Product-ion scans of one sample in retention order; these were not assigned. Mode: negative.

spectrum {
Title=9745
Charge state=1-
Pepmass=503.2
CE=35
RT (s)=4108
#MZ;Relative intensity
142.9;8.4
160.8;28.3
179.0;28.1
221.1;20.5
240.1;11.1
262.9;16.7
281.1;9.3
314.1;14.3
317.1;8.3
322.3;100.0
323.2;51.2
341.3;47.6
367.3;10.5
393.3;24.6
427.6;9.2
443.3;11.8
455.3;26.5
456.8;40.6
457.5;9.8
458.5;10.5
459.3;56.8
485.5;20.6
}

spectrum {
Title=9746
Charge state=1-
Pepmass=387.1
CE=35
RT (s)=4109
#MZ;Relative intensity
160.9;4.4
179.1;7.4
262.6;2.5
271.3;2.1
287.0;2.1
292.4;2.2
305.7;2.0
307.1;2.2
322.3;2.7
323.1;2.7
327.3;2.5
329.2;2.2
333.5;2.1
341.0;100.0
343.0;15.8
349.1;2.7
351.4;4.0
354.5;3.8
359.4;2.9
368.6;8.3
369.3;35.9
}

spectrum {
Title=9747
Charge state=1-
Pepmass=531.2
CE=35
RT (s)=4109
#MZ;Relative intensity
191.3;4.3
242.8;5.7
281.2;4.4
319.0;5.7
331.1;4.2
353.4;4.2
374.2;4.8
426.6;24.6
427.3;100.0
435.1;8.7
459.5;4.6
469.3;6.1
471.3;99.1
485.1;6.9
487.6;14.5
488.2;7.2
489.3;15.6
493.2;4.8
495.2;9.9
504.6;6.7
512.8;15.9
513.5;10.4
}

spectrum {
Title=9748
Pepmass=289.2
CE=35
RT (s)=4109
#MZ;Relative intensity
271.3;100.0
273.2;2.7
}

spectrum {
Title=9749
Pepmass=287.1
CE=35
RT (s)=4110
#MZ;Relative intensity
100.9;3.0
113.0;4.5
115.1;3.8
125.0;30.3
131.0;2.8
142.9;20.9
151.1;3.6
161.0;6.9
167.0;12.5
179.0;10.6
193.3;4.6
197.1;9.0
207.0;10.9
213.2;3.8
225.0;6.8
227.1;11.7
242.9;25.0
251.3;6.3
257.2;5.3
259.1;6.8
269.2;100.0
271.2;8.0
}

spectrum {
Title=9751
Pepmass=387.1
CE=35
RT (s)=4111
#MZ;Relative intensity
179.0;2.8
263.0;3.7
313.2;3.3
325.4;9.1
340.6;11.5
341.3;100.0
343.3;7.5
344.1;2.5
351.1;3.1
368.3;7.8
369.3;28.1
371.5;2.5
}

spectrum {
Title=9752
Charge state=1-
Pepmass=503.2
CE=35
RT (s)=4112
#MZ;Relative intensity
161.0;52.3
178.9;38.5
221.0;27.2
263.0;21.7
281.0;28.7
322.3;44.7
323.2;98.8
341.2;33.1
359.4;7.3
389.5;12.9
406.4;18.0
425.3;8.2
431.4;13.5
434.9;11.6
457.3;39.4
458.4;13.4
459.5;8.0
460.6;16.5
472.5;22.3
485.2;100.0
488.4;15.2
489.5;11.2
}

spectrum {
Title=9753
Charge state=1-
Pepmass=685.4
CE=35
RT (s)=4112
#MZ;Relative intensity
246.8;49.0
311.0;100.0
339.0;50.5
368.1;29.4
373.0;29.5
411.3;26.9
427.3;55.2
485.0;43.0
564.3;48.1
594.9;19.3
619.2;34.8
625.6;41.6
637.4;22.7
638.2;43.8
639.2;86.4
640.6;38.9
641.8;58.8
649.0;24.0
649.6;29.7
667.6;19.4
668.8;20.1
682.2;33.1
}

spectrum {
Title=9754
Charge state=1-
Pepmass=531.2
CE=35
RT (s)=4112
#MZ;Relative intensity
283.3;3.0
315.3;5.2
333.0;4.5
347.2;2.9
395.1;2.6
417.5;4.2
427.2;61.1
442.3;2.7
460.1;4.0
461.9;3.4
462.9;3.0
471.3;100.0
472.6;3.4
485.2;21.7
486.8;34.9
487.4;7.4
489.2;34.2
496.1;9.1
503.8;2.9
512.3;4.2
513.2;6.6
527.2;2.8
}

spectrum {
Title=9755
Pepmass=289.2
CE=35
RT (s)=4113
#MZ;Relative intensity
271.2;100.0
273.2;3.4
}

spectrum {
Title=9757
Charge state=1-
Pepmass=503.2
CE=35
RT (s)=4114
#MZ;Relative intensity
161.0;27.5
178.9;39.2
221.1;10.8
313.0;7.6
322.3;14.0
323.2;100.0
341.2;12.2
351.7;7.3
407.2;9.4
411.4;5.4
412.7;6.7
424.6;5.8
429.5;6.4
441.1;5.3
443.1;8.1
456.7;21.0
458.0;6.7
459.4;22.7
465.2;6.1
474.3;5.8
485.2;22.0
494.3;16.4
}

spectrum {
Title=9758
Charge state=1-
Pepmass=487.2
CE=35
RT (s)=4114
#MZ;Relative intensity
243.2;16.1
295.2;3.0
385.3;100.0
386.2;3.0
391.3;2.0
394.2;2.7
399.3;25.2
407.5;2.6
440.8;2.1
443.3;6.9
450.3;5.7
459.4;3.8
469.3;6.5
470.4;2.2
}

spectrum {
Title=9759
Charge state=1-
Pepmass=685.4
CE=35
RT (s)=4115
#MZ;Relative intensity
241.2;23.3
255.2;23.5
311.1;100.0
323.2;33.2
327.3;37.6
341.9;38.7
343.6;54.2
375.4;40.8
466.1;37.3
523.4;81.2
535.1;25.0
548.8;43.7
551.2;32.3
589.4;27.4
596.8;22.1
617.3;51.8
639.1;46.0
640.2;42.1
641.6;22.1
642.9;23.9
657.9;46.9
667.3;34.1
}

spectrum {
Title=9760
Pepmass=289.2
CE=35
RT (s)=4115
#MZ;Relative intensity
271.2;100.0
}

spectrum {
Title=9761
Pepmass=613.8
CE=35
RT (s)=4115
#MZ;Relative intensity
300.0;31.6
311.3;24.5
315.2;21.4
345.6;18.4
423.8;19.2
444.3;18.3
445.4;21.4
451.5;31.0
463.1;23.6
483.0;27.7
517.5;56.7
528.2;64.8
539.9;45.7
545.1;24.5
548.0;38.2
553.4;100.0
555.2;25.0
567.2;69.6
569.3;41.5
584.4;44.9
596.3;36.4
598.6;25.1
}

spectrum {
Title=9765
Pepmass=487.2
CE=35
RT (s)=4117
#MZ;Relative intensity
243.1;11.3
307.3;2.4
349.1;3.0
363.1;2.3
385.2;100.0
396.8;3.3
399.2;29.8
427.1;2.1
438.9;2.5
441.2;2.6
442.9;6.5
443.7;3.8
469.3;3.2
}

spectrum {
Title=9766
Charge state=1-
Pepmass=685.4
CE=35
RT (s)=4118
#MZ;Relative intensity
257.3;19.5
311.0;28.5
317.3;18.8
342.9;71.0
363.5;68.0
367.6;36.5
423.2;21.4
471.4;91.7
503.5;85.6
504.3;23.0
549.4;59.0
593.0;13.0
594.9;64.5
617.2;26.9
622.1;27.7
627.4;32.1
629.1;14.3
639.3;100.0
641.2;34.1
649.4;53.0
666.5;67.7
667.4;33.3
}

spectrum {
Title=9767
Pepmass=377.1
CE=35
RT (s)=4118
#MZ;Relative intensity
113.0;9.7
130.9;7.7
161.0;37.8
178.9;93.0
188.3;9.1
197.3;6.8
213.4;10.5
215.3;23.9
250.4;13.1
263.0;13.3
269.0;8.1
275.1;10.2
281.0;12.6
285.0;10.2
301.1;6.3
330.2;17.6
331.1;48.5
333.2;30.4
341.1;100.0
357.3;6.7
358.5;53.1
359.3;87.7
}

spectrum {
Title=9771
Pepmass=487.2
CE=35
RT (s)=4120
#MZ;Relative intensity
243.0;10.9
295.4;2.3
306.8;2.5
320.4;2.0
355.5;2.4
383.3;3.1
385.3;100.0
399.3;35.5
413.3;3.1
415.4;4.5
441.2;2.8
443.2;8.1
451.1;3.0
457.6;5.0
468.4;5.8
469.2;10.6
}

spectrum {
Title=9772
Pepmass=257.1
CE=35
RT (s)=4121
#MZ;Relative intensity
141.1;4.1
143.2;5.0
155.2;3.1
157.1;22.0
185.2;52.9
195.1;100.0
197.2;2.3
213.2;42.3
229.3;2.6
239.1;27.2
}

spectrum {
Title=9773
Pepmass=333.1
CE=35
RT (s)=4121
#MZ;Relative intensity
143.1;2.9
179.1;3.2
197.0;4.2
206.8;2.8
227.4;3.3
236.8;6.6
245.2;7.2
249.5;3.7
269.3;2.9
270.7;6.7
272.9;3.4
278.0;5.0
279.3;5.2
287.1;100.0
289.1;17.1
297.1;3.0
301.2;3.0
302.9;3.0
305.2;9.7
314.3;27.7
315.3;42.9
318.9;3.7
}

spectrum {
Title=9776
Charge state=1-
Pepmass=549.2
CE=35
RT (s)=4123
#MZ;Relative intensity
487.4;2.9
503.3;100.0
505.1;4.6
530.5;4.0
531.4;2.5
}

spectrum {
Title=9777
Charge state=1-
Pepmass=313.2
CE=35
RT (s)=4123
#MZ;Relative intensity
152.9;2.0
169.0;20.2
185.1;5.9
225.0;2.4
251.3;10.7
253.2;4.7
269.3;10.3
277.2;9.5
285.3;2.0
293.0;6.4
295.3;100.0
296.8;3.8
298.3;2.5
}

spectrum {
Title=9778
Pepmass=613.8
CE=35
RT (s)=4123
#MZ;Relative intensity
178.9;12.0
271.0;37.8
341.3;44.7
367.2;43.0
456.1;12.0
477.3;36.7
482.7;33.3
511.3;26.5
517.5;35.8
522.3;34.2
551.4;29.9
567.3;45.2
569.2;59.8
570.3;33.0
575.3;23.9
578.6;15.5
579.3;36.2
586.7;11.3
595.3;100.0
596.4;42.6
597.0;39.9
604.8;24.2
}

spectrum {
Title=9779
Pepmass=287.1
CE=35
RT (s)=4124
#MZ;Relative intensity
101.0;5.4
125.0;32.6
138.8;6.8
143.0;14.4
148.8;6.1
161.1;7.4
165.1;4.7
167.1;12.8
179.0;25.5
197.2;10.2
199.3;7.1
209.1;10.7
224.2;14.5
225.1;7.8
241.1;9.5
243.3;28.9
251.2;7.5
253.1;7.6
257.1;7.8
267.3;5.0
268.2;5.6
269.2;100.0
}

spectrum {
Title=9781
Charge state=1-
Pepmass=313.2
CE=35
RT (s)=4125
#MZ;Relative intensity
169.1;22.9
185.1;3.4
197.2;3.6
237.2;3.5
251.3;7.3
265.4;4.9
269.1;11.0
277.4;8.7
285.4;2.2
293.2;2.0
295.2;100.0
296.1;2.8
297.3;2.2
298.3;2.7
}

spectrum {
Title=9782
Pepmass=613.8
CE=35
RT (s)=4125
#MZ;Relative intensity
243.0;35.9
283.1;66.5
339.3;17.9
416.1;46.5
449.4;100.0
452.5;31.3
475.1;37.0
493.4;15.4
499.6;21.1
504.5;42.3
507.8;49.3
511.1;34.3
517.4;35.3
541.4;16.3
569.5;24.5
570.2;56.4
578.0;38.2
582.9;27.3
583.5;19.5
589.2;28.0
595.1;50.1
596.1;52.5
}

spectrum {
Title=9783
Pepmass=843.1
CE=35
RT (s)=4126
#MZ;Relative intensity
380.4;12.4
500.6;18.6
538.2;22.2
682.4;8.4
703.5;18.1
719.9;20.3
755.8;8.8
771.2;10.2
778.8;25.0
798.6;100.0
800.0;20.5
821.6;13.1
824.4;96.2
}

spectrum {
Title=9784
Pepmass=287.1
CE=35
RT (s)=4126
#MZ;Relative intensity
100.9;14.8
110.9;7.1
124.9;64.9
141.0;9.3
143.1;42.7
155.1;7.8
160.9;39.1
167.0;11.2
178.9;35.7
191.0;7.7
197.2;7.1
199.3;10.0
223.1;10.0
225.3;14.4
227.1;15.6
241.2;17.6
243.2;28.0
257.1;7.1
259.1;14.2
265.7;10.4
268.4;14.1
269.2;100.0
}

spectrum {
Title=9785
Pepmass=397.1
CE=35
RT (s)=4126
#MZ;Relative intensity
245.1;2.5
259.4;3.0
267.1;4.5
271.0;3.3
304.7;5.7
307.2;5.7
313.5;4.9
323.2;100.0
334.7;7.4
335.4;4.4
336.4;13.0
337.2;5.7
350.5;18.4
351.1;61.7
352.3;11.6
353.3;13.5
355.2;2.6
357.3;4.4
369.2;18.1
378.3;4.0
379.3;12.0
382.1;3.2
}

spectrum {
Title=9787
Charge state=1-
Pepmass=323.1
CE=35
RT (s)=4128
#MZ;Relative intensity
101.0;18.6
113.0;31.6
118.9;6.6
124.9;9.8
130.1;7.0
131.0;9.2
143.0;30.2
161.0;98.0
167.1;5.0
179.0;16.9
180.9;3.2
203.1;17.0
221.1;28.1
233.1;100.0
235.0;11.6
245.2;3.3
263.2;7.3
275.2;7.2
277.2;6.2
279.2;16.1
293.2;8.1
305.2;44.9
}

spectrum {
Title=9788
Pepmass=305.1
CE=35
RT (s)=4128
#MZ;Relative intensity
112.8;7.9
125.0;12.2
127.0;14.8
143.0;29.0
155.1;6.2
161.0;20.1
167.1;6.8
179.1;7.3
185.0;4.5
187.1;5.8
197.0;8.2
211.3;3.9
215.0;17.8
245.2;20.8
261.3;15.1
263.2;100.0
264.5;5.3
275.1;12.8
277.0;7.6
286.2;98.0
287.2;44.2
288.2;4.1
}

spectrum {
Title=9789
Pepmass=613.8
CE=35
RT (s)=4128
#MZ;Relative intensity
361.3;11.3
440.9;18.5
451.2;26.2
455.4;36.2
458.4;11.6
478.6;24.3
486.5;17.9
493.9;25.7
516.3;16.3
523.2;46.3
535.3;14.7
544.9;26.1
545.6;15.2
550.7;25.9
557.3;17.1
569.3;67.1
570.5;68.8
585.1;14.4
586.6;37.5
592.8;20.0
595.6;100.0
596.4;11.8
}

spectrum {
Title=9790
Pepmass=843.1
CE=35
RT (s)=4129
#MZ;Relative intensity
290.1;33.2
474.1;35.9
482.8;22.4
496.4;46.5
499.3;100.0
500.0;25.9
501.6;24.1
502.4;26.0
560.1;24.7
672.3;35.0
677.2;34.9
778.1;87.9
799.3;55.0
815.3;99.5
824.7;48.0
825.8;20.8
}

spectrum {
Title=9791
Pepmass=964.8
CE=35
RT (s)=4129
#MZ;Relative intensity
626.3;12.9
637.5;100.0
692.4;26.7
717.8;26.7
768.4;31.2
793.2;83.7
803.8;66.7
812.2;39.2
908.4;18.3
920.7;28.5
921.5;44.6
928.4;32.3
}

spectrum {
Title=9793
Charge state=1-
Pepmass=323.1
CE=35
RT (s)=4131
#MZ;Relative intensity
101.0;19.9
112.9;26.0
119.0;4.6
124.9;3.5
130.3;3.8
131.0;5.5
142.9;22.3
159.0;3.2
161.0;100.0
166.9;2.9
179.0;17.1
203.0;13.4
215.1;5.2
221.1;12.6
233.1;85.6
235.1;11.3
263.2;5.0
275.1;6.4
277.1;11.6
279.3;13.7
293.0;4.7
305.2;46.7
}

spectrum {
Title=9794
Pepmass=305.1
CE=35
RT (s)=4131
#MZ;Relative intensity
110.9;6.1
118.9;9.7
125.0;16.1
127.0;17.1
143.0;62.5
161.2;21.0
179.0;12.5
185.1;13.7
187.1;7.8
211.3;6.7
215.1;22.4
227.1;11.0
231.2;7.8
245.2;19.8
261.0;24.1
263.2;73.5
268.8;8.5
275.4;8.6
277.6;17.3
286.3;93.0
287.1;100.0
289.1;13.0
}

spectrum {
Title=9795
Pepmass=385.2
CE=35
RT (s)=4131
#MZ;Relative intensity
297.3;14.6
313.3;7.5
323.3;100.0
339.0;5.0
341.3;52.1
349.2;2.2
367.1;22.0
}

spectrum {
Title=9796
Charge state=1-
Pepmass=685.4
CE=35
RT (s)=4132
#MZ;Relative intensity
220.4;32.0
239.0;27.1
261.2;23.5
311.1;55.9
322.5;39.7
523.3;24.1
534.9;42.6
594.1;15.3
595.8;70.5
605.9;100.0
610.4;44.0
616.5;22.1
639.6;69.0
640.3;76.3
641.6;27.4
642.7;94.8
648.1;22.1
651.0;72.6
669.1;88.0
670.9;33.2
}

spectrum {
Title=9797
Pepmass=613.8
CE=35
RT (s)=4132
#MZ;Relative intensity
221.0;8.1
271.1;9.4
360.7;16.4
381.4;9.2
409.3;15.9
421.5;12.5
432.5;7.6
438.5;15.4
495.3;23.7
506.6;31.4
521.7;8.5
525.2;14.6
532.0;9.3
539.3;16.3
552.6;9.5
557.1;10.5
568.2;18.3
570.6;8.8
581.0;7.2
583.4;13.0
595.1;100.0
596.5;51.1
}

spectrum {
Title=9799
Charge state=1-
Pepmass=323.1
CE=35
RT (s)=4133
#MZ;Relative intensity
100.9;21.7
113.0;35.7
118.9;4.6
125.1;6.2
130.0;4.9
130.9;4.6
143.0;20.4
161.0;100.0
167.0;4.0
179.0;12.0
185.0;3.3
203.2;10.8
210.8;3.8
221.1;11.0
233.1;78.2
235.2;6.1
263.1;3.4
275.1;8.7
277.1;7.8
279.3;22.9
293.3;3.6
305.1;42.6
}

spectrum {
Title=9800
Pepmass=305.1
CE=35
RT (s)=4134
#MZ;Relative intensity
96.9;8.4
100.9;9.6
113.0;17.9
125.0;23.7
139.1;6.8
143.0;46.3
153.2;7.1
160.9;24.7
167.0;9.7
187.1;6.8
197.0;12.4
214.9;17.6
244.5;11.4
245.3;18.2
259.3;9.1
261.2;12.5
263.2;63.7
268.9;9.4
275.0;9.4
285.2;8.0
286.2;100.0
287.2;51.9
}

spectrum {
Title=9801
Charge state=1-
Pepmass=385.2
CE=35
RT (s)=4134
#MZ;Relative intensity
279.3;2.3
297.3;9.6
313.4;7.4
323.2;100.0
339.2;3.6
340.8;7.5
341.4;40.7
367.2;14.5
}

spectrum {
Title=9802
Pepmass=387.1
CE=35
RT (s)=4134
#MZ;Relative intensity
160.9;4.2
179.0;7.0
181.0;5.1
225.1;4.1
287.2;4.7
298.3;9.6
299.5;3.3
314.5;6.9
319.1;4.5
323.2;12.4
324.3;98.8
325.3;19.6
326.3;2.6
341.1;100.0
342.3;47.8
343.2;15.8
351.3;9.4
367.2;5.2
368.3;7.0
369.2;29.9
370.3;8.0
371.5;2.7
}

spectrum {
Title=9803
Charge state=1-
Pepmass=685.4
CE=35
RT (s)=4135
#MZ;Relative intensity
200.3;49.9
269.3;56.9
307.1;34.6
311.0;18.4
312.3;100.0
366.2;25.8
385.4;45.9
437.3;16.9
458.7;26.5
480.6;68.4
513.2;39.6
515.2;71.7
551.1;72.2
556.3;50.9
579.8;16.9
590.3;26.1
626.4;75.7
639.8;88.0
642.7;34.9
649.5;35.0
668.1;85.6
}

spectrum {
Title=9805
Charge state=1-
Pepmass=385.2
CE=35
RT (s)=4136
#MZ;Relative intensity
279.4;2.0
297.4;13.6
313.3;6.4
323.3;100.0
341.3;42.1
367.2;7.6
}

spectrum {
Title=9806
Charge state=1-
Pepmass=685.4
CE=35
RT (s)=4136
#MZ;Relative intensity
267.8;10.3
311.5;28.8
326.4;17.9
389.1;30.1
392.9;13.6
415.1;11.6
429.3;15.4
497.0;23.8
520.0;12.9
530.9;29.1
560.5;21.9
565.9;12.7
596.0;11.5
596.9;17.6
607.5;10.9
620.0;10.0
639.9;100.0
642.2;23.9
650.0;15.3
661.8;10.4
662.4;25.5
668.5;75.9
}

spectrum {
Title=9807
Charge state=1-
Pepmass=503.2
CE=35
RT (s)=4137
#MZ;Relative intensity
160.8;22.4
179.0;45.4
220.9;21.7
301.5;7.6
323.2;100.0
341.1;17.9
360.9;7.8
413.4;9.2
415.1;8.1
423.3;14.1
429.4;18.8
440.4;76.0
441.3;24.3
443.6;13.3
445.1;8.2
457.3;24.0
458.5;16.7
459.3;12.4
467.3;14.6
479.6;8.9
484.4;55.2
485.4;77.1
}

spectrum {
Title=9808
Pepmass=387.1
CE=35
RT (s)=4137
#MZ;Relative intensity
179.2;3.8
254.2;2.3
289.3;3.0
297.2;3.6
298.2;9.0
299.3;6.3
314.3;11.3
316.9;2.0
323.4;18.8
324.3;100.0
325.3;29.6
329.4;3.1
341.1;92.0
342.3;44.8
343.3;7.4
351.3;5.4
356.8;2.8
359.0;2.8
368.2;6.1
369.2;22.7
372.3;2.6
}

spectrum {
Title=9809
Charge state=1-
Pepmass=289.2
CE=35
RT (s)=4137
#MZ;Relative intensity
271.3;100.0
273.3;3.1
}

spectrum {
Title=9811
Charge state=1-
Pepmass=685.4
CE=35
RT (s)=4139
#MZ;Relative intensity
220.7;8.5
281.0;14.9
311.0;100.0
391.2;13.6
395.1;8.2
417.4;13.8
432.5;8.2
480.2;15.0
493.5;16.1
522.5;16.5
523.5;12.1
534.4;8.4
546.4;13.4
559.6;13.3
589.8;12.6
595.1;15.1
607.8;10.8
638.5;8.7
639.4;38.8
641.5;23.2
649.4;10.0
667.1;45.2
}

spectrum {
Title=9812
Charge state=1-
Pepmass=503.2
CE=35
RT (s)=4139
#MZ;Relative intensity
161.0;30.0
179.0;16.3
221.1;19.2
290.9;10.2
323.1;89.4
340.5;22.4
341.3;47.8
368.6;10.0
386.5;13.7
431.1;9.8
435.0;7.3
439.5;15.8
440.4;60.0
441.5;12.1
455.5;20.1
457.4;77.8
459.2;33.4
460.2;14.7
471.5;13.9
473.4;8.9
484.3;100.0
485.4;28.8
}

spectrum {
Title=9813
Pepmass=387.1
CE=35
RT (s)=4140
#MZ;Relative intensity
161.0;2.2
298.1;3.8
309.3;2.5
313.3;6.2
314.3;6.5
315.4;3.0
323.3;8.5
324.3;100.0
325.4;15.6
327.2;4.9
341.1;58.6
342.2;33.8
343.2;21.3
351.1;3.6
355.3;2.0
368.4;4.6
369.1;19.0
370.4;2.2
371.2;2.0
}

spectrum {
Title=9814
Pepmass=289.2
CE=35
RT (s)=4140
#MZ;Relative intensity
271.2;100.0
273.1;2.1
}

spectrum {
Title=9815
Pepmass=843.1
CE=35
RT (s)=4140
#MZ;Relative intensity
393.2;14.9
450.2;8.8
470.4;12.5
500.4;21.9
505.4;33.4
528.6;17.5
584.3;69.5
668.2;8.9
672.5;17.6
721.9;9.4
736.8;11.1
780.2;8.5
796.4;24.4
800.3;55.8
804.3;11.1
824.2;10.2
825.0;100.0
}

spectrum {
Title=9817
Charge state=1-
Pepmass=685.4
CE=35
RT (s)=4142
#MZ;Relative intensity
281.3;16.0
293.3;16.7
310.7;100.0
339.1;28.1
342.8;29.4
343.5;24.5
357.5;24.7
369.2;33.8
408.3;33.4
433.4;94.7
472.5;59.6
489.4;25.0
523.4;29.1
583.3;23.1
589.5;83.1
594.7;98.3
638.6;33.8
639.3;75.4
641.6;56.2
654.3;19.1
667.4;28.5
668.3;50.5
}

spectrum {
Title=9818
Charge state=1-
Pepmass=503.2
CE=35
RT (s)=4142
#MZ;Relative intensity
161.1;15.1
179.1;10.6
221.0;23.9
281.2;12.0
322.1;22.3
323.3;100.0
325.5;10.5
341.1;56.2
352.7;10.3
382.9;16.1
414.7;17.6
416.3;17.1
423.2;17.1
425.1;11.1
440.6;80.4
455.7;13.6
457.3;22.9
459.4;34.4
467.0;18.2
475.9;10.9
484.4;45.6
485.5;65.8
}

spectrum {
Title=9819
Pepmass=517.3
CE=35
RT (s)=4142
#MZ;Relative intensity
395.3;6.5
419.2;2.9
421.4;2.9
427.4;3.5
437.4;100.0
438.6;2.7
441.6;2.4
455.4;88.3
471.4;5.0
473.2;18.2
481.4;2.7
499.4;20.4
}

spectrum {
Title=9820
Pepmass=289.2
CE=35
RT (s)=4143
#MZ;Relative intensity
271.2;100.0
273.3;2.4
}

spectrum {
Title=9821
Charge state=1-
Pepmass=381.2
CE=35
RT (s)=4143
#MZ;Relative intensity
293.3;8.6
309.3;3.9
319.2;100.0
335.2;2.8
337.2;37.1
363.3;5.0
}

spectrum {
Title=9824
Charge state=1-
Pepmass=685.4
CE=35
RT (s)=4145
#MZ;Relative intensity
239.0;21.5
311.1;73.6
432.2;34.2
477.0;11.3
505.1;45.3
507.2;11.0
513.1;10.3
522.7;14.6
571.4;13.9
581.3;14.5
584.6;17.4
589.5;21.5
606.9;12.3
611.4;12.8
613.4;15.2
639.2;100.0
641.4;31.9
647.3;20.3
649.1;26.5
653.6;10.3
667.1;9.8
667.7;35.7
}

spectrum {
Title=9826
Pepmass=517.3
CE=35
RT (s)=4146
#MZ;Relative intensity
377.4;4.0
395.4;4.0
397.5;2.4
419.4;3.9
437.5;100.0
438.2;4.4
441.4;4.6
455.4;82.5
456.4;2.1
471.3;6.0
473.2;6.9
480.7;2.5
499.3;8.6
}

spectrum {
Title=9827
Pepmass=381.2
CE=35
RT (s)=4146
#MZ;Relative intensity
293.2;8.9
309.3;4.5
319.3;100.0
337.2;55.1
363.2;5.5
}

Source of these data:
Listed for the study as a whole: food metagenome, blank sample
Instrument: LTQ-FT (Thermo Fisher Scientific)
Sample: food: Honey; organism: food metagenome
Project: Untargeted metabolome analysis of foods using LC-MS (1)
